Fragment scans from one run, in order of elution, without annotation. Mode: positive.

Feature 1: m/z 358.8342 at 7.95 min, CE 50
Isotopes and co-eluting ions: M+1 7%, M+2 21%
            m/z    Relative (%)
       153.1905             100
       122.9254              92
       325.5011              85
       328.4177              81
       127.4200              81
       137.6775              79
       324.8839              79
       112.6891              74

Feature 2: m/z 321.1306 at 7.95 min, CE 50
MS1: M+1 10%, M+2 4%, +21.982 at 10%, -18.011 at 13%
            m/z    Relative (%)
        53.4234             100
       267.6953              96
       103.3418              94
       214.3272              83
        77.4054              77

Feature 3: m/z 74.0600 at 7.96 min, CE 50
            m/z    Relative (%)
        46.0651             100
        74.0602               7

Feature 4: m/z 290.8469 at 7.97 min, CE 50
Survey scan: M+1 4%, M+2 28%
            m/z    Relative (%)
       122.9249             100
       260.9207              41
        69.0314              41
       254.1769              35
        71.0385              33

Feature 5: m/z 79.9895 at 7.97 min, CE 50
            m/z    Relative (%)
        72.7279             100
        41.0272              90
        41.5428              85
        58.9805              83
        46.9952              82
        54.8227              80
        41.6709              78

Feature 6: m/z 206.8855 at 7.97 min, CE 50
            m/z    Relative (%)
        87.5084             100
       104.0227              99
        91.2017              97
        54.6603              92
        59.2160              87
       124.2107              81
        70.5474              79
        95.7455              78

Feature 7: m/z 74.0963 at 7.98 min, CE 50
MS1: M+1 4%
            m/z    Relative (%)
        74.0964             100
        46.0651              11

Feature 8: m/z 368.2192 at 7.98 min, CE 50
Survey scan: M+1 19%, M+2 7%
            m/z    Relative (%)
        62.5125             100
        95.0383              99
       261.2015              95
        95.5521              92
       330.2923              90

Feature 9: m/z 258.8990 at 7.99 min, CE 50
            m/z    Relative (%)
       185.0583             100
       257.1257              97
       183.0427              92
        70.6348              87

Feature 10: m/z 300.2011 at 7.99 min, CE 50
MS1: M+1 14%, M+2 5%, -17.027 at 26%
            m/z    Relative (%)
        89.0596             100
        59.7118              79
       140.6785              71
        59.5484              69
        87.9950              66
        58.8765              65
        71.5197              65

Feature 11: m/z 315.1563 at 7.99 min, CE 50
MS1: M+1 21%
            m/z    Relative (%)
       220.1787             100
       272.5307              96
        86.4936              95
       141.7262              93
       102.9492              89
        58.1554              88
        94.0128              86

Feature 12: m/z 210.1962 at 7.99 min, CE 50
            m/z    Relative (%)
        94.9327             100
       103.9939              88
       125.6330              87

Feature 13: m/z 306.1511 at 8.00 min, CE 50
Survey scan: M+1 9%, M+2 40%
            m/z    Relative (%)
       260.1454             100
        92.0575              73
       153.4641              68
        53.1731              64
       245.9284              63

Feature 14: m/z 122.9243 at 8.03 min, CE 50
            m/z    Relative (%)
        76.0942             100
        80.0496              68
        46.6578              26
        80.3816              23
        59.5326              21

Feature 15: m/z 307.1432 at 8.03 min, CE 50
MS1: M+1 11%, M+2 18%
            m/z    Relative (%)
       261.1385             100
       185.0388              58
       187.0535              57
       259.1219              45
       257.0646              25
        67.9165              23
       238.0224              23
        61.9004              21

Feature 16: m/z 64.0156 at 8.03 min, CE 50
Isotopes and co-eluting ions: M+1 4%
            m/z    Relative (%)
        58.0214             100
        42.7345              90

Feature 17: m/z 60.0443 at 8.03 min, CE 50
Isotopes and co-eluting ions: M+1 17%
            m/z    Relative (%)
        60.0443             100
        43.0178              32
        42.0337               2
        47.8476               1

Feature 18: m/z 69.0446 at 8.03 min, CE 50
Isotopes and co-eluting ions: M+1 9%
            m/z    Relative (%)
        69.0447             100
        55.2195              11
        57.3362              10

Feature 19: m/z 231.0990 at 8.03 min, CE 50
            m/z    Relative (%)
        55.3341             100
       173.9690              94
       105.7837              87
       107.0420              85

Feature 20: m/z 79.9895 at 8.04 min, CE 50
            m/z    Relative (%)
        58.0423             100
        40.0392              89

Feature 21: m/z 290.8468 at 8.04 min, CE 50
            m/z    Relative (%)
       221.6297             100
        90.3812              99
        82.7754              95
        67.4060              92
        93.3947              91

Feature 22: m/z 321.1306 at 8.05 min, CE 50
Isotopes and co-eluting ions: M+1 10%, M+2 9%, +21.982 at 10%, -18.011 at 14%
            m/z    Relative (%)
       281.9252             100
       319.5181              96
       100.7615              94
       192.3303              93
       110.5140              91
       152.1976              90
       114.3338              80
        96.6686              77

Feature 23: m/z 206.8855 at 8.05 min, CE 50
            m/z    Relative (%)
        90.4819             100
        91.7685              96

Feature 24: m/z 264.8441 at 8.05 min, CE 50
            m/z    Relative (%)
       112.8964             100
        80.9251              40
       183.7033              36

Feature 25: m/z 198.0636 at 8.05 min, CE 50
            m/z    Relative (%)
        72.9314             100
        65.5733              95
       120.9988              94
       167.4281              93
       103.5399              90
        45.8565              86
       138.9367              84
       171.6746              78

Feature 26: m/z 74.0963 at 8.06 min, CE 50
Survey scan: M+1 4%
            m/z    Relative (%)
        74.0964             100
        46.0651              11

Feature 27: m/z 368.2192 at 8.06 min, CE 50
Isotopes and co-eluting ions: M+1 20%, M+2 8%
            m/z    Relative (%)
        95.5168             100
        83.6518              90
       112.9883              82

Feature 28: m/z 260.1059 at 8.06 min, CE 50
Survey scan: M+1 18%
            m/z    Relative (%)
       201.0936             100
        51.2591              24
        88.7028              23
       142.0197              23
       170.5329              18
        76.2943              18
       107.2419              18
        73.7446              17

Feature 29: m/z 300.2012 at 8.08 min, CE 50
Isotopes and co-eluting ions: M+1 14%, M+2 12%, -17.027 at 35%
            m/z    Relative (%)
        96.3785             100
        80.9152              91
       138.7639              90
       278.5822              86
        64.4065              85
        56.4835              83
        76.2704              79

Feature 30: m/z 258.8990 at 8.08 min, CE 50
            m/z    Relative (%)
        89.3402             100
       108.4498              95
       143.0111              89
       156.2225              86
       220.0740              85
        66.2176              82
       106.5164              79
        56.0654              75

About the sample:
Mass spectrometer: Thermo Orbitrap Exploris 240
Run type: pooled QC
This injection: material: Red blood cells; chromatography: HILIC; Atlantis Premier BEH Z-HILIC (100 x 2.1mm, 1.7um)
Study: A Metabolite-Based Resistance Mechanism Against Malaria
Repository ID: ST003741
